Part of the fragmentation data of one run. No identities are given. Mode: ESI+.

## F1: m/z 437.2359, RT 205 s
mass/charge	I(rel)
437.235	100
419.087	10
342.180	9
329.190	10
327.159	9
293.147	9
272.125	10
240.129	8
219.093	11
206.050	10
204.083	9
202.084	9
185.163	10
180.061	9
157.129	9
147.076	9
136.075	8
133.062	13
129.101	14
129.064	8
110.069	12
102.054	9

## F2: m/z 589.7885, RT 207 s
mass/charge	I(rel)
569.247	21
561.734	18
530.668	19
495.105	21
484.324	29
313.129	18
249.121	24
229.162	30
221.088	38
218.114	19
213.123	35
204.132	26
199.105	22
193.098	63
175.115	22
173.080	21
171.115	24
171.097	18
171.073	20
165.095	19
155.068	29
136.073	100

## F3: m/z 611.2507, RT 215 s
mass/charge	I(rel)
611.251	100
593.234	21
578.098	15
551.223	15
497.228	17
432.182	17
418.177	14
417.170	41
371.231	16
366.171	28
289.086	14
285.115	14
285.021	40
271.065	14
261.086	14
258.137	15
219.153	18
199.175	23
176.104	22
156.074	21
129.105	24
108.047	18

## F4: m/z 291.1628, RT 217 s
mass/charge	I(rel)
280.070	15
279.057	22
278.057	100
267.098	14
265.080	14
263.067	22
262.069	15
252.073	24
244.060	28
236.087	25
235.075	34
217.061	17
216.060	19
207.078	18
201.056	19
194.071	15
175.034	17
158.009	14
157.108	39
131.129	32
109.045	14
98.059	22

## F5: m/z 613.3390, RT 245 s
mass/charge	I(rel)
613.338	100
593.180	6
424.191	6
387.228	6
384.148	6
361.147	6
307.112	6
230.159	5
229.155	6
215.137	5
194.086	6
186.086	6
185.126	8
183.151	10
180.066	12
173.084	6
169.056	6
166.088	8
163.039	6
136.074	10
121.065	6
120.079	6

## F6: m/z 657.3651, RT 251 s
mass/charge	I(rel)
657.365	100
504.780	2
447.228	3
417.185	2
385.094	2
373.202	2
362.043	2
349.072	3
243.133	2
240.132	3
229.126	3
228.135	3
221.122	3
217.116	2
215.140	2
215.105	3
201.118	2
186.121	2
183.108	3
167.117	2
156.048	2
120.081	4

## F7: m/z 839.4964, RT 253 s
mass/charge	I(rel)
839.494	33
556.304	30
486.276	17
485.269	26
483.293	34
415.238	14
414.234	51
398.282	17
358.212	29
357.213	100
355.232	16
340.186	15
327.206	15
317.110	26
284.194	24
283.136	34
244.131	20
243.137	17
242.153	18
226.118	24
198.125	14
162.092	16

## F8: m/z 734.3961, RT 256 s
mass/charge	I(rel)
553.655	8
552.202	9
508.158	9
505.330	8
468.251	16
433.241	11
426.112	9
387.185	10
370.178	9
369.184	13
341.183	14
282.127	12
226.115	9
216.105	9
213.122	100
201.122	14
181.093	8
159.064	8
155.077	11
127.084	13
120.085	8
118.086	8

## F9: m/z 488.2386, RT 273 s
mass/charge	I(rel)
318.117	21
317.113	100
300.105	14
299.101	79
281.092	9

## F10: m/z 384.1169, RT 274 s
mass/charge	I(rel)
384.115	24
368.195	14
368.139	14
366.109	100
350.083	14
349.113	33
349.084	28
348.094	29
347.101	17
331.071	43
261.133	13
260.126	13
232.081	16
231.074	69
214.068	34
213.065	70
204.065	45
196.038	21
186.055	54
185.067	22
136.035	14
130.068	13

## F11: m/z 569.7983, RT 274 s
mass/charge	I(rel)
567.807	17
567.298	23
389.176	16
389.114	15
305.166	16
229.121	17
215.139	39
213.121	29
201.126	18
187.144	16
187.103	35
180.100	16
175.118	19
173.128	18
166.085	15
160.114	18
159.113	100
158.090	15
136.075	22
129.099	40
120.078	15
110.069	25

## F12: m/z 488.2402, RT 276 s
mass/charge	I(rel)
420.994	8
369.097	9
357.222	6
318.113	15
317.112	100
300.107	21
299.102	80
282.094	5
281.093	12
273.147	6
258.144	6
255.117	7
245.188	6
239.086	6
229.099	5
229.063	6
201.121	8
180.102	10
173.131	7
170.057	7
120.080	6
110.071	6

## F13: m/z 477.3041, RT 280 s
mass/charge	I(rel)
463.140	26
444.121	21
443.103	22
442.098	24
374.824	22
329.226	22
265.155	34
252.056	20
233.168	24
230.157	31
229.154	100
213.158	31
206.076	25
185.163	48
181.101	22
174.065	26
151.055	28
136.072	21
132.077	21
129.103	25
129.065	32
120.079	64

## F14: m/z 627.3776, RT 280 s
mass/charge	I(rel)
624.030	65
521.798	52
521.304	47
512.288	25
469.216	24
383.202	24
283.139	24
279.135	26
227.131	26
227.101	75
215.140	35
200.109	26
199.107	100
189.121	24
186.166	28
185.165	67
169.098	26
159.080	38
143.113	24
136.073	34
129.102	51
120.082	25

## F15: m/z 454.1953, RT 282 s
mass/charge	I(rel)
454.193	20
365.080	14
338.136	18
332.121	16
331.075	20
330.119	80
329.111	85
313.111	32
312.110	72
311.101	100
285.101	20
283.137	16
213.158	15
205.096	16
200.059	14
188.068	25
185.161	26
183.110	15
177.118	18
129.100	17
121.081	15
120.078	30

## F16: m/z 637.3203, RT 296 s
mass/charge	I(rel)
637.323	37
513.248	7
512.235	15
469.253	19
468.472	5
345.174	26
344.171	100
343.163	33
335.215	5
309.141	5
299.177	6
287.088	6
229.112	6
226.150	5
213.098	5
206.101	5
199.177	9
185.095	6
173.128	7
166.085	5
148.073	7
129.104	5

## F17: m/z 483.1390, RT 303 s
mass/charge	I(rel)
465.124	59
463.116	46
447.120	82
438.296	59
429.110	95
420.120	52
411.093	80
403.119	79
401.118	52
314.102	100
296.099	71
278.077	55
252.086	55
250.084	52
223.075	49
212.067	65
180.102	51
159.088	50
156.076	80
121.066	52
120.080	69
110.069	86

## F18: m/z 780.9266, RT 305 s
mass/charge	I(rel)
780.927	12
716.426	7
681.373	6
625.323	7
603.335	16
530.250	8
512.243	8
490.249	7
443.225	6
384.186	6
344.145	8
330.140	16
318.172	6
312.129	8
260.197	17
258.145	10
219.105	11
201.122	41
186.085	12
173.128	100
147.111	11
129.101	10

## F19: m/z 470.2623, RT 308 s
mass/charge	I(rel)
468.304	23
468.202	10
451.238	11
397.111	11
361.078	15
346.180	14
345.177	100
338.126	11
305.991	10
277.125	13
203.070	15
185.091	9
184.077	13
180.105	15
178.079	15
170.096	11
165.054	11
156.076	31
141.101	11
136.071	22
126.093	11
110.071	13

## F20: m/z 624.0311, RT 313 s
mass/charge	I(rel)
624.034	5
622.028	100
558.016	6
540.004	18
477.989	7
393.969	5

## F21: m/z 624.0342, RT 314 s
mass/charge	I(rel)
622.030	100
558.015	7
540.006	10
477.989	5
393.971	4

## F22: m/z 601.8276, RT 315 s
mass/charge	I(rel)
506.275	5
489.249	9
453.721	6
417.214	5
360.194	6
358.213	20
246.131	5
245.126	28
244.126	16
231.163	7
230.157	16
229.154	100
229.117	7
226.118	9
225.122	5
217.131	14
215.138	17
197.123	8
183.144	6
167.081	7
129.102	9
104.053	7

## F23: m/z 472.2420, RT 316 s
mass/charge	I(rel)
469.311	10
441.057	9
377.411	9
370.217	12
357.042	8
347.160	23
304.177	12
303.169	28
294.184	11
251.122	8
245.193	8
241.077	8
209.088	9
186.094	8
181.104	24
180.102	100
166.086	11
136.076	10
129.105	12
124.078	18
120.082	13
110.074	11

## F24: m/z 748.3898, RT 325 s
mass/charge	I(rel)
444.212	11
306.189	4
305.185	11
181.105	12
180.101	100

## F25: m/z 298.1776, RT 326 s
mass/charge	I(rel)
286.162	50
285.159	100
272.151	35
271.141	38
270.139	24
227.150	25
226.141	22
225.139	55
213.137	35
212.129	64
211.125	43
198.115	34
197.107	30
180.097	30
178.086	44
167.085	23
166.086	53
165.077	18
152.070	31
126.090	72
124.074	29
108.078	30

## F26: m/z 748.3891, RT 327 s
mass/charge	I(rel)
444.212	12
305.184	16
181.104	16
180.102	100

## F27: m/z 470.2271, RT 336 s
mass/charge	I(rel)
468.309	9
467.061	7
432.185	7
366.139	7
364.176	9
359.050	6
347.138	8
346.143	32
345.142	100
327.128	10
324.213	7
318.043	9
317.151	14
309.125	11
294.201	7
285.119	8
259.176	7
243.102	7
215.886	7
170.110	7
145.029	6
110.071	7

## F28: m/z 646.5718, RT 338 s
mass/charge	I(rel)
465.259	33
446.259	64
437.221	32
409.362	29
344.142	31
282.144	55
272.158	30
266.124	42
248.158	46
224.138	28
201.106	29
201.082	31
199.108	33
187.145	30
171.113	29
166.083	40
147.111	38
143.117	35
136.075	100
130.105	34
120.081	59
110.072	55

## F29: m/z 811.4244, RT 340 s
mass/charge	I(rel)
808.455	8
567.289	9
566.311	8
534.178	8
466.748	10
428.236	8
399.223	10
360.154	9
301.153	9
300.150	8
289.161	8
288.159	11
259.094	8
257.092	8
229.110	8
218.122	8
217.117	100
199.107	9
180.101	10
159.079	9
155.070	8
143.117	12

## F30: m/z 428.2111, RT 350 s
mass/charge	I(rel)
424.138	11
413.264	11
409.209	11
409.055	14
360.102	16
348.194	12
313.209	14
304.065	11
303.146	12
267.080	16
203.110	15
191.051	12
188.109	11
187.043	12
167.080	12
166.092	21
165.090	100
137.094	14
129.099	16
127.090	11
126.022	30
113.107	11

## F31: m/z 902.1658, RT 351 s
mass/charge	I(rel)
659.317	19
615.284	17
584.371	17
560.651	15
500.309	17
414.278	38
370.244	20
356.242	15
314.208	83
303.161	19
217.085	20
216.108	15
215.140	28
213.161	28
201.123	74
185.163	18
185.081	18
180.101	25
174.133	15
173.127	100
155.071	29
129.101	37

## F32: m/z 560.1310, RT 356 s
mass/charge	I(rel)
560.133	20
543.117	30
542.118	100
525.108	28
524.112	49
506.095	38
363.232	14
317.102	20
315.126	16
311.087	16
276.131	15
261.037	20
259.112	17
243.142	14
230.096	22
227.151	14
188.106	16
187.066	17
180.097	19
169.108	16
141.015	20
138.030	15

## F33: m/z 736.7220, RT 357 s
mass/charge	I(rel)
683.370	30
680.370	100
533.304	43
455.212	50
446.266	31
441.294	28
358.210	82
344.152	28
340.181	37
316.168	47
245.127	49
245.077	39
244.127	35
235.109	37
232.141	28
217.133	36
215.138	81
211.144	35
183.149	50
175.116	35
155.070	53
120.079	58

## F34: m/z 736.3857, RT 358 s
mass/charge	I(rel)
680.373	95
601.330	35
533.312	71
455.215	63
359.217	33
358.212	100
333.189	51
316.161	60
245.128	56
244.127	57
226.121	43
217.085	38
215.138	85
211.142	56
201.121	41
197.128	48
183.147	81
158.093	33
136.074	43
129.100	44
120.081	59
102.056	33

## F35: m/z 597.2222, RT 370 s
mass/charge	I(rel)
597.219	11
435.164	16
434.159	52
323.055	7
300.123	19
298.106	10
298.076	20
297.075	100
279.066	25
251.072	7
188.042	7
187.037	19
164.070	14
163.038	56
161.024	12
151.037	7
147.044	6
136.049	11
135.043	14
133.029	9
122.067	6
121.064	34

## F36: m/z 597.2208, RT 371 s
mass/charge	I(rel)
597.225	18
435.164	15
434.159	52
387.203	11
323.055	8
300.120	20
298.078	28
297.074	100
279.065	17
269.089	7
251.064	8
223.076	7
187.039	29
180.098	7
164.070	11
163.037	51
161.024	8
147.041	8
136.050	16
135.043	14
122.067	7
121.064	45

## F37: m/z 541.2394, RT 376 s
mass/charge	I(rel)
541.237	100
523.228	13
482.219	12
481.215	29
463.207	17
448.178	13
435.202	13
432.987	13
422.059	12
369.195	16
347.206	12
272.103	12
253.139	12
223.109	12
173.084	12
170.092	12
160.081	12
149.098	12
125.099	13
120.081	11
107.092	15
59.940	13

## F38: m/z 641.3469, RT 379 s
mass/charge	I(rel)
625.318	12
515.198	11
506.238	19
462.218	11
409.185	20
395.095	12
392.201	12
381.181	12
377.078	16
364.164	13
361.186	17
262.118	14
246.130	13
245.130	31
218.126	16
217.119	100
187.141	45
158.043	11
155.069	12
136.078	13
122.063	14
120.083	21

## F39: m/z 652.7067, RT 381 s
mass/charge	I(rel)
642.348	24
499.283	51
482.277	22
481.272	20
475.306	26
443.216	21
410.236	39
375.221	72
313.218	22
312.159	32
311.164	44
229.121	26
228.134	23
217.119	22
214.116	27
200.140	31
195.110	26
187.147	20
183.111	20
173.128	20
130.105	23
129.100	100

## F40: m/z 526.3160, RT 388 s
mass/charge	I(rel)
526.314	30
427.110	22
382.142	29
356.262	32
355.260	58
338.253	21
337.250	45
319.235	20
249.079	22
245.164	22
233.152	24
227.174	23
227.143	21
199.147	26
181.115	25
154.049	100
147.114	26
145.104	26
143.006	20
135.117	20
133.098	47
123.084	20

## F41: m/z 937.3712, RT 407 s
mass/charge	I(rel)
802.297	12
801.287	29
800.291	56
799.287	100
772.300	19
771.292	29
675.224	17
635.208	23
634.210	23
539.150	17
538.151	20
512.172	15
472.146	12
471.142	32
375.095	15
349.100	13
263.075	15
227.170	16
206.024	12
173.082	13
155.072	34
102.060	12

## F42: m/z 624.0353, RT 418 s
mass/charge	I(rel)
622.029	100
558.018	4
540.005	18
477.987	6
475.993	6
393.970	4

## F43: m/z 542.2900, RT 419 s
mass/charge	I(rel)
528.107	17
510.091	19
492.083	11
490.297	8
483.213	11
464.087	5
446.115	5
381.177	8
339.176	11
337.250	5
331.069	4
319.243	5
236.090	6
227.175	5
227.134	5
183.110	4
180.101	5
163.116	12
162.112	100
154.053	5
150.116	4
103.036	17

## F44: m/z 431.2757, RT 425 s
mass/charge	I(rel)
431.276	100
396.222	12
366.113	10
359.219	13
351.933	11
335.171	13
331.208	11
331.083	13
292.941	10
255.177	10
247.122	10
244.130	11
237.154	12
227.178	10
223.166	12
223.071	10
216.023	10
190.085	11
185.980	11
183.056	11
119.086	12
108.088	10

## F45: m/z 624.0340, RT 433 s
mass/charge	I(rel)
622.029	100
540.005	14
477.989	7
393.971	4

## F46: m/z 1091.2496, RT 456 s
mass/charge	I(rel)
844.270	13
784.405	15
722.782	13
681.404	15
642.212	13
573.231	13
445.280	14
423.212	13
316.148	18
235.113	13
225.157	13
213.115	21
187.106	100
179.007	13
173.084	21
171.112	13
168.071	14
155.069	36
143.066	14
141.059	16
102.069	14
99.044	17

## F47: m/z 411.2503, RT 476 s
mass/charge	I(rel)
411.251	100
409.250	3
400.730	4
395.294	7
374.267	4
357.270	5
353.253	3
332.190	3
320.136	3
308.112	4
268.186	4
227.142	3
214.903	4
211.143	3
191.136	3
173.134	6
161.133	5
152.977	3
129.104	3
109.103	4
97.091	4
95.051	4

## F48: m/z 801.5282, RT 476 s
mass/charge	I(rel)
414.272	15
413.265	52
412.253	30
411.251	100
155.066	5

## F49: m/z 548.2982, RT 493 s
mass/charge	I(rel)
548.298	100
536.288	4
532.306	9
531.289	3
530.289	8
527.783	3
512.269	3
511.093	2
510.089	3
459.768	3
423.081	3
357.884	2
356.266	2
339.270	3
337.259	2
276.138	2
254.064	3
189.164	3
180.035	2
159.112	3
109.104	2
95.087	2

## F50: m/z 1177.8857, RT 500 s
mass/charge	I(rel)
786.596	4
785.592	9
375.289	17
358.281	27
357.279	100
339.267	7

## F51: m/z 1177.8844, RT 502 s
mass/charge	I(rel)
786.596	5
785.592	9
376.293	6
375.289	20
358.281	26
357.279	100
339.268	5

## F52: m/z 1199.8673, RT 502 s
mass/charge	I(rel)
808.578	7
807.573	13
433.290	10
416.284	26
415.282	100
413.265	8

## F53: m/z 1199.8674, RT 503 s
mass/charge	I(rel)
808.579	6
807.574	11
433.291	13
416.284	23
415.282	100
413.268	16

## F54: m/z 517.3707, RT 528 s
mass/charge	I(rel)
502.327	4
184.073	100
124.999	5
104.106	19

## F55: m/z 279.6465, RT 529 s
mass/charge	I(rel)
228.974	19
216.977	14
210.970	12
198.968	17
192.955	12
184.073	100
181.961	13
180.956	23
172.952	11
166.060	12
163.954	10
162.945	37
154.943	20
151.013	11
149.024	16
136.929	41
131.001	12
125.000	43
121.020	19
118.921	23
112.990	24
104.106	18

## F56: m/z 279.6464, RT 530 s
mass/charge	I(rel)
249.154	29
240.101	36
210.969	23
198.968	29
192.959	21
185.079	15
184.075	100
181.025	17
180.955	22
172.953	22
166.060	16
162.945	35
154.941	19
149.022	34
136.930	38
135.922	19
131.002	20
118.922	16
112.991	35
109.099	16
104.107	54
97.967	25

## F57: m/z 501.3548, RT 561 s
mass/charge	I(rel)
501.352	100
499.386	13
478.076	8
459.241	25
425.345	9
339.124	8
320.100	10
293.209	9
286.123	8
263.154	8
231.169	9
187.080	8
186.146	8
180.777	11
179.106	9
169.101	8
159.121	10
157.106	10
151.029	8
136.918	13
110.077	9
97.064	8

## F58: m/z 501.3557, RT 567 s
mass/charge	I(rel)
501.354	100
499.347	9
459.243	11
398.242	7
385.111	8
350.123	9
339.277	7
339.213	9
318.995	8
313.160	7
302.257	10
301.170	7
295.799	7
290.154	8
286.792	8
195.003	11
177.165	8
151.072	9
149.037	7
137.097	7
137.081	9
133.082	7

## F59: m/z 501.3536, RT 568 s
mass/charge	I(rel)
501.353	100
499.374	17
499.332	13
498.369	9
459.247	10
440.222	8
437.449	8
362.220	9
353.321	8
339.294	15
335.181	8
331.208	8
248.013	9
232.145	9
218.008	12
213.157	8
201.019	8
189.162	7
172.130	8
152.891	7
147.119	8
145.103	12

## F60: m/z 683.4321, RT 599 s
mass/charge	I(rel)
683.432	100
680.469	8
602.605	8
579.219	8
547.141	7
526.682	7
525.137	7
481.184	7
479.228	8
438.074	8
436.789	8
412.199	7
411.227	8
401.155	12
384.215	8
343.096	7
307.289	7
307.094	7
280.116	8
265.138	8
240.111	8
154.844	7

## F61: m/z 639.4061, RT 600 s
mass/charge	I(rel)
639.409	100
637.316	7
598.392	8
597.341	7
587.800	9
553.302	8
514.113	8
491.120	7
457.072	7
424.137	8
379.159	7
354.193	8
323.946	7
320.221	7
303.116	7
301.140	10
287.139	10
271.081	7
260.087	7
178.003	7
166.098	8
135.001	7

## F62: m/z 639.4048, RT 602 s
mass/charge	I(rel)
639.406	100
617.881	8
586.861	9
568.302	11
539.325	7
447.081	8
441.058	7
403.744	8
400.081	7
392.205	7
379.089	9
343.229	7
335.164	8
323.134	8
289.218	7
273.255	7
188.065	6
177.103	7
156.071	8
127.079	7
121.103	7
120.088	7

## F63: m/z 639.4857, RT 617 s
mass/charge	I(rel)
639.485	20
376.244	14
375.239	41
360.233	4
359.236	5
358.297	6
358.233	27
357.229	100
355.217	9
343.217	7
340.225	18
339.301	4
339.263	4
339.220	91
338.207	4
337.196	6
323.257	5
321.207	27
273.160	5

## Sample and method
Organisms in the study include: Homo sapiens, Rattus norvegicus
Mass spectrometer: maXis
Preparation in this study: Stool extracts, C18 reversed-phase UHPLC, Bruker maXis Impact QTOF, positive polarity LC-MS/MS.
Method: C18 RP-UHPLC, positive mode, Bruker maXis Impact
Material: stool
Study: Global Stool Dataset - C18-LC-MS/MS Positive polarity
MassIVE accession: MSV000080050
